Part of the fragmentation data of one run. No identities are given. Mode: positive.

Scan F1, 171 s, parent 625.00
496.234   18%
495.234   64%
477.223   34%
474.249   13%
442.207   30%
407.189   21%
393.248   20%
365.170   15%
350.085   13%
328.191   30%
315.172   12%
281.149   15%
279.094   22%
262.134   13%
261.131   100%
258.171   34%
240.160   32%
226.144   19%
201.047   19%
192.138   12%
144.066   11%
140.071   12%
126.055   12%
114.092   25%
112.112   17%
108.045   40%
96.045   15%
84.960   15%

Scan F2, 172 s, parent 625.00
496.234   29%
495.233   100%
477.222   56%
474.249   23%
442.207   33%
407.189   30%
393.248   38%
365.169   24%
350.085   23%
328.191   54%
315.170   20%
303.143   19%
281.148   30%
279.094   36%
261.131   62%
258.170   27%
244.154   18%
240.160   28%
226.144   35%
201.048   29%
144.066   23%
126.056   26%
120.045   18%
114.092   37%
112.112   29%
108.045   45%
96.045   25%
84.960   24%

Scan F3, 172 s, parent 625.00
496.235   29%
495.234   100%
477.223   55%
474.248   28%
407.188   31%
393.248   42%
388.196   19%
365.169   30%
350.085   31%
328.191   62%
315.171   20%
303.142   23%
281.148   34%
279.094   36%
261.131   27%
258.170   20%
240.160   21%
226.144   45%
201.048   40%
144.066   30%
136.040   22%
126.056   29%
120.045   20%
114.092   38%
112.113   32%
108.045   42%
96.045   26%
84.960   26%

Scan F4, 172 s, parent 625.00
496.235   31%
495.234   100%
492.261   24%
477.223   57%
474.248   28%
407.189   35%
393.248   51%
388.197   21%
387.190   20%
365.169   32%
350.086   33%
328.191   56%
303.141   18%
281.148   34%
279.094   32%
244.155   20%
226.144   55%
201.047   30%
144.067   37%
136.040   27%
126.055   30%
120.081   25%
120.045   19%
114.093   42%
112.113   29%
108.045   32%
96.045   24%
84.960   27%

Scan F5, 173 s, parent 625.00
496.235   32%
495.234   100%
492.260   28%
477.224   57%
474.248   32%
407.190   36%
393.247   54%
387.192   24%
365.169   35%
350.085   35%
328.191   62%
320.075   20%
281.147   37%
279.094   36%
244.155   19%
226.144   60%
201.046   32%
162.055   20%
144.066   42%
136.039   29%
126.056   33%
120.081   24%
120.045   20%
114.092   43%
112.112   32%
108.045   29%
96.045   27%
84.960   26%

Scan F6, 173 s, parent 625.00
496.234   31%
495.234   100%
492.258   19%
477.223   56%
474.250   30%
407.189   34%
393.247   64%
388.196   21%
387.193   28%
365.169   42%
350.085   38%
328.191   74%
315.171   21%
281.148   59%
279.094   39%
244.155   20%
226.145   56%
201.048   36%
144.067   34%
136.040   30%
126.056   29%
120.081   23%
120.045   22%
114.092   51%
112.113   35%
108.045   18%
96.045   30%
84.960   28%

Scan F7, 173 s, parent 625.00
496.233   30%
495.234   100%
479.174   23%
477.223   60%
474.249   32%
407.190   41%
393.247   82%
388.196   22%
387.192   34%
365.169   43%
350.085   44%
329.194   20%
328.191   98%
315.171   21%
281.148   71%
279.094   35%
226.144   37%
201.047   36%
162.055   26%
144.066   24%
136.040   25%
126.055   23%
120.046   24%
114.092   56%
112.112   36%
100.113   21%
96.045   29%
84.960   26%

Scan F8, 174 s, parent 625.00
496.234   27%
495.234   78%
479.174   27%
477.224   45%
474.249   20%
407.188   28%
393.247   67%
387.192   34%
365.169   39%
357.286   15%
350.085   35%
329.195   20%
328.191   100%
281.148   49%
279.094   32%
244.155   15%
226.145   20%
222.077   16%
201.048   29%
190.123   21%
162.056   22%
158.097   17%
126.055   18%
120.044   18%
114.092   45%
112.112   26%
96.045   23%
84.960   23%

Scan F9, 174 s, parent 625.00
496.234   19%
495.235   65%
479.174   31%
477.223   33%
474.249   16%
407.190   25%
393.248   60%
387.192   35%
365.169   35%
357.286   24%
350.085   34%
329.194   19%
328.191   100%
281.148   28%
279.094   27%
222.077   15%
204.981   17%
201.047   25%
190.123   25%
162.055   22%
158.097   19%
126.056   15%
120.045   16%
114.092   33%
112.112   23%
100.113   15%
96.045   20%
84.960   17%

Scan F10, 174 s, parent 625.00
496.234   17%
495.234   61%
479.173   26%
477.223   34%
474.249   15%
407.189   26%
393.247   56%
388.196   15%
387.192   38%
365.169   39%
357.286   28%
350.085   35%
329.195   22%
328.191   100%
281.147   17%
279.094   28%
222.076   15%
204.981   18%
201.048   22%
190.123   27%
162.055   26%
158.097   23%
120.045   15%
114.092   26%
112.112   20%
100.112   14%
96.045   20%
84.960   16%

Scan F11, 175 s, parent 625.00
496.235   19%
495.234   58%
479.175   16%
477.224   32%
407.189   23%
393.247   60%
388.197   14%
387.192   38%
365.169   51%
357.287   22%
350.085   39%
329.194   20%
328.191   100%
286.165   14%
279.094   28%
222.077   20%
204.981   15%
201.047   22%
190.123   38%
162.056   31%
158.097   24%
136.077   15%
120.045   19%
114.092   26%
112.113   22%
107.050   15%
96.045   24%
84.960   17%

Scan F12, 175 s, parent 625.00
496.234   18%
495.234   54%
477.223   27%
407.189   22%
393.247   63%
388.196   18%
387.191   44%
365.169   61%
350.084   34%
329.195   21%
328.191   100%
286.166   13%
279.094   19%
222.077   21%
201.048   21%
190.123   38%
162.055   32%
158.097   27%
136.076   14%
126.056   14%
121.066   15%
120.045   19%
114.092   27%
112.112   20%
107.050   13%
100.113   12%
96.045   25%
84.960   14%

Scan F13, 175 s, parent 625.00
496.235   10%
495.234   35%
477.224   19%
407.190   13%
393.247   41%
388.196   14%
387.192   44%
365.169   38%
350.085   23%
329.194   22%
328.191   100%
300.124   9%
286.165   9%
279.093   12%
222.077   20%
208.061   10%
201.047   12%
190.123   26%
162.056   30%
158.097   17%
136.076   12%
121.066   12%
120.045   13%
114.092   19%
112.112   12%
107.050   11%
96.045   23%
84.960   10%

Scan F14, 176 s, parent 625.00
496.235   7%
495.234   23%
477.223   12%
407.188   8%
393.248   28%
388.195   13%
387.192   48%
365.169   24%
350.085   15%
329.195   20%
328.191   100%
300.124   11%
279.094   10%
222.077   22%
208.062   11%
201.048   9%
190.123   17%
162.055   32%
158.097   14%
147.045   9%
136.076   12%
121.066   14%
120.045   9%
114.092   13%
112.113   8%
107.050   12%
96.045   19%
84.960   8%

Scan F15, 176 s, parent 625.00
495.235   24%
477.223   13%
407.189   9%
393.247   31%
388.195   21%
387.192   73%
365.169   24%
350.086   16%
329.195   22%
328.191   100%
328.119   10%
300.124   15%
279.093   10%
222.076   32%
208.061   18%
201.048   9%
190.123   17%
177.056   9%
162.055   48%
158.096   17%
147.045   12%
136.076   15%
121.066   19%
120.045   11%
114.092   13%
107.050   17%
96.045   19%
84.960   9%

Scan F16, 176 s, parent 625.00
495.233   33%
477.223   19%
407.190   13%
393.247   43%
388.194   24%
387.192   100%
365.169   40%
350.085   22%
329.194   21%
328.191   96%
328.118   14%
300.123   20%
279.094   14%
222.077   46%
208.061   24%
201.048   13%
190.123   19%
177.056   12%
162.055   63%
158.097   26%
147.045   16%
136.076   21%
121.066   26%
120.045   15%
114.092   19%
112.113   13%
107.050   24%
96.045   22%

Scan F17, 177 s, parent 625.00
496.234   16%
495.234   49%
477.223   28%
407.188   15%
393.247   59%
388.195   30%
387.192   100%
365.169   59%
350.085   34%
328.191   69%
328.120   15%
300.124   18%
279.095   18%
222.077   44%
208.061   24%
201.047   15%
190.123   16%
162.055   60%
158.096   37%
147.045   22%
136.076   21%
121.066   25%
120.045   23%
114.092   28%
112.113   20%
107.050   25%
96.045   21%
84.960   17%

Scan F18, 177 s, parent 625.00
497.312   42%
496.235   32%
495.234   96%
477.224   59%
407.187   25%
393.248   100%
388.195   34%
387.192   96%
366.080   24%
365.168   79%
350.085   67%
328.191   52%
279.093   34%
222.077   42%
208.061   25%
201.047   32%
162.055   61%
158.097   53%
147.045   26%
147.009   25%
136.076   24%
121.065   25%
120.045   44%
114.092   47%
112.112   32%
107.050   25%
96.045   24%
84.960   31%

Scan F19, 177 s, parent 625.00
498.315   20%
497.312   65%
496.234   29%
495.234   100%
477.223   54%
438.240   19%
407.191   25%
393.247   79%
388.196   20%
387.193   39%
366.197   20%
366.080   25%
365.168   49%
350.085   67%
328.190   19%
315.171   22%
281.148   20%
279.094   31%
246.170   20%
201.048   36%
172.133   20%
162.055   22%
158.096   36%
147.009   27%
120.045   43%
114.092   40%
112.113   31%
84.960   26%

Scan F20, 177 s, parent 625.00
498.318   22%
497.313   77%
496.236   30%
495.234   100%
478.228   17%
477.224   54%
451.216   18%
438.239   18%
407.190   20%
393.248   65%
366.200   20%
366.080   21%
365.170   21%
358.271   17%
350.085   62%
315.171   21%
303.142   16%
281.149   19%
279.095   29%
244.155   16%
201.047   26%
172.134   17%
158.097   20%
147.008   23%
120.045   40%
114.092   30%
112.112   27%
84.960   24%

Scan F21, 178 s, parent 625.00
498.316   14%
497.312   58%
496.235   27%
495.234   100%
477.223   57%
470.370   17%
451.214   14%
407.190   17%
393.247   55%
388.196   16%
366.200   18%
366.079   20%
358.270   13%
350.085   65%
333.115   18%
319.137   17%
315.170   21%
303.142   14%
286.165   14%
281.148   19%
279.094   27%
244.154   13%
201.047   24%
147.008   19%
120.045   39%
114.093   29%
112.112   22%
84.960   22%

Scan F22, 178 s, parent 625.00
497.313   30%
496.236   29%
495.234   100%
478.229   15%
477.223   57%
470.370   15%
451.216   15%
407.189   17%
393.247   52%
388.196   14%
366.200   26%
366.081   20%
358.271   13%
350.085   65%
342.171   18%
333.116   16%
319.138   17%
317.122   15%
315.170   22%
281.149   21%
279.094   23%
244.155   13%
201.047   19%
147.008   23%
120.045   39%
114.092   25%
112.113   23%
84.961   21%

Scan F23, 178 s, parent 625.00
497.313   18%
496.237   29%
495.236   100%
477.226   53%
393.248   49%
366.202   36%
366.081   18%
350.087   72%
333.117   20%
319.137   18%
317.121   19%
281.148   27%
279.095   23%
201.048   20%
147.009   33%
120.045   56%
114.092   34%
112.113   33%
100.113   20%
91.055   20%
84.960   55%
83.086   21%
80.050   38%
77.039   18%
72.081   22%
70.066   32%
65.039   37%
55.054   21%

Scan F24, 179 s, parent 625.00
622.280   18%
496.233   31%
495.234   100%
477.222   54%
470.370   20%
451.215   16%
407.188   18%
393.248   49%
388.197   19%
366.200   44%
366.080   24%
358.271   14%
350.085   84%
333.117   25%
319.137   18%
317.121   17%
315.170   20%
281.147   42%
279.094   29%
244.154   13%
201.047   25%
147.045   14%
147.008   33%
120.045   45%
114.093   35%
112.112   26%
84.960   21%
80.050   15%

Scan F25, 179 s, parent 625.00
622.281   22%
496.235   37%
495.234   100%
477.223   56%
470.370   19%
451.216   17%
407.190   21%
393.247   54%
388.197   24%
366.199   45%
366.079   26%
358.270   17%
350.085   90%
333.116   28%
319.137   23%
317.121   23%
315.171   22%
281.148   60%
279.094   26%
201.047   27%
147.008   42%
138.056   17%
120.045   56%
114.092   44%
112.112   27%
100.112   16%
84.960   25%
80.050   17%

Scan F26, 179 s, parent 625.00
622.281   18%
496.233   33%
495.233   94%
477.224   56%
470.370   22%
451.216   20%
393.247   55%
388.197   30%
366.200   44%
366.081   28%
350.085   100%
347.157   18%
333.116   34%
319.136   25%
317.122   25%
315.171   19%
305.158   17%
281.148   55%
279.094   30%
201.048   27%
147.046   20%
147.008   42%
138.055   18%
120.045   64%
114.092   47%
112.112   26%
84.960   21%
80.050   18%

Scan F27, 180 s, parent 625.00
496.232   25%
495.234   67%
477.223   35%
470.372   15%
451.215   15%
393.247   43%
388.197   18%
366.200   30%
366.080   22%
351.088   14%
350.085   100%
347.159   17%
333.117   25%
319.136   18%
317.121   20%
315.171   16%
305.158   15%
281.148   29%
279.095   21%
201.047   18%
147.046   20%
147.008   29%
120.045   57%
114.092   29%
112.112   21%
100.113   13%
84.960   17%
80.050   15%

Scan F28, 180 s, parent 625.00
524.359   11%
496.231   17%
495.234   47%
477.223   28%
393.247   28%
388.196   10%
366.200   15%
366.079   16%
351.089   16%
350.085   100%
347.158   10%
333.116   16%
319.137   16%
317.121   14%
305.157   14%
281.148   12%
279.093   13%
201.048   14%
188.032   11%
185.043   11%
147.045   20%
147.008   14%
120.045   52%
114.093   18%
112.112   14%
93.034   11%
84.960   11%
80.050   10%

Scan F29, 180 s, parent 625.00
596.292   8%
524.359   11%
496.230   16%
495.233   38%
477.222   22%
451.213   8%
393.247   25%
366.078   12%
351.088   15%
350.085   100%
333.116   10%
319.136   14%
317.121   11%
315.171   8%
305.157   14%
279.094   13%
201.048   11%
188.032   12%
185.042   9%
148.040   10%
147.046   23%
147.008   9%
120.045   56%
114.093   12%
112.112   10%
100.112   8%
93.034   11%
84.960   9%

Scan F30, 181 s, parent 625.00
596.292   9%
524.360   12%
496.230   18%
495.234   41%
477.223   24%
451.215   9%
393.247   26%
382.178   8%
366.079   13%
351.089   14%
350.085   100%
333.116   11%
330.206   10%
319.137   16%
317.122   13%
315.170   9%
305.157   17%
279.094   13%
201.047   11%
188.033   12%
185.043   10%
148.041   10%
147.045   19%
120.045   57%
114.093   11%
112.113   10%
93.034   12%
84.960   8%

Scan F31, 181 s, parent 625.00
596.291   18%
524.361   11%
496.231   29%
495.234   71%
477.223   37%
451.215   13%
393.247   43%
382.178   16%
366.080   23%
351.089   16%
350.085   100%
349.173   12%
333.117   14%
330.206   20%
319.137   29%
317.121   21%
315.171   13%
305.158   30%
279.094   16%
201.048   16%
185.042   13%
147.046   21%
120.045   61%
114.092   14%
112.112   15%
93.034   13%
84.960   13%
80.050   13%

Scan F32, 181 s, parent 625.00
596.291   27%
496.230   43%
495.234   100%
478.226   15%
477.224   53%
451.214   19%
397.009   14%
393.247   63%
382.179   20%
366.080   42%
358.269   14%
350.085   70%
349.173   16%
333.116   17%
330.206   38%
319.137   41%
317.122   32%
315.171   19%
305.157   56%
279.094   22%
201.047   21%
185.042   17%
147.045   14%
120.045   54%
114.092   21%
112.113   20%
84.960   17%
80.050   25%

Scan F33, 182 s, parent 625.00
596.290   27%
496.229   43%
495.234   100%
478.226   14%
477.223   53%
465.195   15%
451.215   18%
397.010   20%
393.247   60%
382.178   16%
366.080   60%
350.085   28%
349.174   17%
333.115   14%
330.206   51%
319.137   39%
317.121   40%
315.171   21%
305.157   66%
279.094   20%
201.047   19%
185.042   19%
120.045   34%
114.093   23%
112.112   18%
100.112   16%
84.960   16%
80.050   33%

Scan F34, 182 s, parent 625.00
596.291   27%
497.227   14%
496.228   56%
495.234   100%
478.226   15%
477.224   58%
451.214   19%
397.009   23%
393.247   60%
366.080   79%
349.174   22%
330.206   65%
319.136   35%
317.121   53%
315.170   20%
305.157   87%
279.093   18%
201.048   19%
185.043   22%
164.035   15%
138.056   14%
136.040   14%
120.045   25%
114.093   21%
112.112   18%
100.112   17%
84.960   16%
80.050   40%

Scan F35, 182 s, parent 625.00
596.291   23%
497.224   14%
496.227   65%
495.234   97%
478.227   14%
477.224   55%
451.216   17%
397.010   21%
393.247   60%
366.080   64%
358.270   13%
349.175   22%
331.211   15%
330.207   73%
319.136   36%
317.121   54%
315.171   20%
305.158   100%
279.094   16%
201.048   15%
185.042   17%
164.035   12%
120.045   21%
114.093   20%
112.113   18%
100.113   19%
84.960   14%
80.050   38%

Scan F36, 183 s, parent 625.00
596.292   19%
497.227   12%
496.226   49%
495.234   84%
478.226   13%
477.223   48%
451.215   14%
397.009   12%
393.247   53%
366.080   35%
358.271   13%
349.174   17%
331.210   15%
330.207   71%
319.137   32%
317.121   36%
315.171   17%
306.161   13%
305.157   100%
279.094   14%
201.047   12%
185.042   13%
130.051   12%
120.044   19%
114.093   15%
112.113   13%
100.112   16%
80.050   21%

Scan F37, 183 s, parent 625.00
596.292   14%
496.230   33%
495.234   72%
478.226   12%
477.223   41%
451.215   12%
394.250   8%
393.247   41%
366.080   15%
358.270   11%
349.175   17%
331.209   13%
330.207   69%
319.137   27%
317.121   25%
315.171   15%
306.161   13%
305.158   100%
298.202   10%
279.094   11%
201.048   10%
130.051   12%
120.045   19%
114.092   13%
112.112   11%
100.113   13%
84.960   10%
80.050   9%

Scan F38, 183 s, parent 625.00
596.291   12%
496.233   23%
495.234   70%
478.226   9%
477.223   39%
465.195   8%
451.215   11%
394.250   7%
393.246   34%
358.270   11%
349.175   13%
331.209   14%
330.207   72%
319.137   23%
317.121   14%
315.170   13%
312.195   7%
306.161   13%
305.157   100%
279.094   11%
201.048   11%
130.051   13%
120.045   16%
114.092   10%
112.112   8%
100.112   11%
84.960   8%
84.045   7%

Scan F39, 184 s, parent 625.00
596.291   10%
496.236   19%
495.234   68%
478.225   9%
477.223   39%
465.194   6%
451.215   9%
394.250   6%
393.247   29%
358.270   14%
349.176   12%
331.210   11%
330.207   60%
319.137   18%
317.121   9%
315.170   14%
312.195   6%
306.162   14%
305.158   100%
279.094   7%
201.047   8%
130.051   11%
120.044   13%
114.092   11%
112.112   8%
100.113   12%
84.960   7%
84.045   7%

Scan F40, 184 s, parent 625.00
596.292   9%
496.236   18%
495.234   69%
478.227   10%
477.223   39%
451.215   8%
394.249   5%
393.247   25%
358.270   18%
349.175   10%
347.156   5%
331.210   9%
330.206   44%
319.136   13%
317.121   7%
315.170   12%
312.195   5%
306.162   13%
305.157   100%
279.094   8%
201.047   7%
130.051   9%
120.045   11%
114.092   9%
112.112   7%
100.112   11%
84.961   6%
84.045   5%

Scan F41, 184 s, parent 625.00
596.292   10%
496.238   18%
495.235   71%
478.226   10%
477.223   40%
465.195   5%
451.215   8%
393.247   23%
358.271   17%
349.176   10%
331.209   8%
330.207   43%
319.138   11%
317.121   6%
315.171   13%
312.196   5%
306.161   13%
305.158   100%
279.094   6%
213.197   4%
201.048   6%
130.051   9%
120.045   10%
114.092   9%
112.112   6%
100.113   10%
84.960   6%
84.044   5%

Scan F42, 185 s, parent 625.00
596.292   10%
496.238   18%
495.234   73%
478.226   10%
477.224   41%
451.215   8%
394.251   4%
393.248   20%
358.270   12%
349.176   10%
331.210   8%
330.207   41%
319.137   10%
317.120   5%
315.171   14%
312.196   5%
306.161   13%
305.158   100%
279.094   6%
201.047   5%
192.139   4%
130.051   9%
120.045   9%
114.092   8%
112.113   5%
100.113   9%
84.960   5%
84.045   5%

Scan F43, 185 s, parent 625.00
596.290   9%
496.237   18%
495.234   69%
478.227   10%
477.223   39%
451.215   7%
393.248   20%
358.270   7%
349.175   9%
333.117   5%
331.211   6%
330.207   31%
319.138   9%
317.120   5%
315.170   13%
306.161   13%
305.157   100%
279.093   5%
212.129   5%
201.048   5%
192.139   5%
174.129   5%
130.051   10%
120.045   10%
114.092   7%
112.112   5%
100.112   9%
84.045   5%

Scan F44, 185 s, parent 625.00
596.292   9%
496.237   20%
495.234   79%
492.259   7%
478.226   11%
477.223   46%
451.215   7%
393.248   20%
358.270   5%
349.174   8%
333.115   5%
330.207   19%
319.137   9%
317.120   7%
315.171   16%
306.161   13%
305.158   100%
279.094   5%
229.155   4%
212.129   6%
201.048   5%
130.051   12%
120.045   10%
114.092   7%
112.112   4%
100.112   9%
84.960   4%
84.045   6%

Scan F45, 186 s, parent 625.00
596.291   6%
497.240   5%
496.237   26%
495.234   100%
492.260   7%
478.227   15%
477.224   58%
451.215   6%
422.255   4%
393.248   15%
358.270   4%
349.174   6%
333.116   5%
330.207   8%
319.137   8%
317.121   7%
316.175   4%
315.171   20%
306.162   10%
305.158   81%
279.094   4%
212.128   5%
130.051   11%
120.045   10%
114.092   6%
112.112   4%
100.113   7%
84.045   6%

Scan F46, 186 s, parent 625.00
497.239   4%
496.237   26%
495.459   3%
495.234   100%
492.259   4%
478.227   15%
477.223   59%
451.213   3%
393.248   10%
349.173   4%
333.116   3%
319.137   6%
317.121   5%
316.174   4%
315.171   19%
306.161   7%
305.157   52%
130.050   5%
120.045   8%
114.092   4%
100.112   4%
84.045   3%

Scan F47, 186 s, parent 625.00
497.240   5%
496.237   26%
495.459   3%
495.234   100%
478.227   15%
477.223   60%
451.214   3%
393.247   10%
349.174   4%
333.115   4%
319.137   6%
317.120   4%
316.174   4%
315.171   19%
306.161   7%
305.158   51%
130.050   3%
120.045   8%
114.092   4%
100.113   4%

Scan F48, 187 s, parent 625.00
497.239   4%
496.237   25%
495.234   100%
478.226   14%
477.223   56%
451.214   4%
393.247   15%
349.173   5%
333.116   11%
330.206   3%
319.137   7%
317.121   3%
316.173   4%
315.170   18%
306.161   9%
305.157   71%
279.094   3%
275.111   4%
120.045   9%
114.092   5%
100.112   4%

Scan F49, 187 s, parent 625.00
497.239   4%
496.237   19%
495.234   74%
478.227   11%
477.223   42%
451.215   6%
394.250   4%
393.248   21%
358.270   5%
349.174   7%
347.156   4%
333.116   17%
330.206   6%
319.137   10%
315.170   14%
306.161   13%
305.158   100%
279.094   4%
275.111   7%
261.132   3%
202.045   4%
201.048   4%
148.112   4%
120.045   8%
114.092   7%
112.112   4%
100.113   5%
84.960   3%

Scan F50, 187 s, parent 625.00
496.236   9%
495.234   36%
478.226   5%
477.223   19%
451.215   5%
394.250   4%
393.247   22%
358.270   8%
349.173   6%
347.157   4%
333.116   13%
330.206   6%
319.136   13%
315.171   6%
306.161   13%
305.334   3%
305.157   100%
279.094   4%
275.110   5%
261.131   4%
202.044   5%
201.047   4%
148.113   4%
120.045   5%
114.092   8%
112.112   4%
100.113   5%
84.960   3%

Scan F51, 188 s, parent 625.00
496.237   5%
495.234   18%
477.223   9%
451.215   5%
394.250   5%
393.247   24%
380.096   4%
358.270   10%
349.173   6%
347.158   4%
333.116   8%
330.206   6%
321.129   3%
319.136   21%
315.171   4%
306.161   13%
305.334   3%
305.157   100%
279.094   4%
275.110   3%
261.131   6%
202.045   4%
201.047   4%
148.112   3%
114.092   8%
112.112   4%
100.113   5%

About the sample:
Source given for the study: cover crops
Preparation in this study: Root exudates from hydroponic cultures; Acquity UPLC (T3 column) with Xevo G2-XS Q-TOF, positive mode, DIA acquisition.
Sample: setting: hydroponic; material: root exudate; method: UPLC T3 column, positive mode, Q-TOF DIA
Title: CoverCrop RootExudates LCMS/MS DIA
Keywords: cover crops, root exudates
